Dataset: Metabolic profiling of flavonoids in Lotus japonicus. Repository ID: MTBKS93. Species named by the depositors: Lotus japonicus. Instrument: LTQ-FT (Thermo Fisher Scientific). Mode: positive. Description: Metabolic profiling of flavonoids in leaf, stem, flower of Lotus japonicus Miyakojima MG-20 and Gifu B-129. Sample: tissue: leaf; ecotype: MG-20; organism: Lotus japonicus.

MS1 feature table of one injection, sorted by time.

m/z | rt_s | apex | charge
611.2870 | 1482 | 3.1e4 | -
1141.6572 | 1482 | 4.6e4 | -
380.0303 | 1483 | 4.2e4 | -
1305.7841 | 1484 | 5.7e4 | 1
249.2058 | 1484 | 3.3e4 | -
1101.6549 | 1484 | 2.0e4 | -
550.8481 | 1484 | 1.6e4 | -
304.6405 | 1484 | 1.5e4 | 2
453.2956 | 1485 | 3.9e4 | -
409.1868 | 1486 | 8.3e4 | 1
651.2235 | 1486 | 1.9e4 | -
464.2025 | 1486 | 1.6e4 | -
411.2487 | 1486 | 1.5e4 | -
277.1368 | 1486 | 3.8e4 | -
379.0403 | 1486 | 2.7e4 | -
1119.6831 | 1486 | 1.8e4 | -
569.8265 | 1490 | 1.8e4 | -
376.0379 | 1491 | 5.2e4 | -
1101.6548 | 1491 | 1.7e4 | -
279.1568 | 1492 | 1.9e4 | -
266.2323 | 1492 | 2.6e4 | -
377.0428 | 1493 | 5.5e4 | -
380.0320 | 1494 | 1.8e4 | -
570.3112 | 1495 | 3.8e4 | -
249.2058 | 1497 | 3.3e4 | -
266.2324 | 1497 | 2.8e4 | -
610.2662 | 1498 | 7.4e4 | -
540.9436 | 1498 | 3.3e4 | -
1142.6573 | 1498 | 1.7e4 | -
277.1405 | 1499 | 3.3e4 | -
249.2058 | 1500 | 3.2e4 | -
1139.5725 | 1502 | 9.2e4 | -
249.2058 | 1506 | 3.3e4 | -
1101.6542 | 1508 | 1.9e4 | -
550.8481 | 1508 | 1.6e4 | -
562.3331 | 1508 | 1.4e4 | -
260.1142 | 1510 | 7.0e4 | -
287.1619 | 1510 | 2.3e4 | -
271.1878 | 1511 | 1.7e4 | -
610.2701 | 1514 | 6.6e4 | -
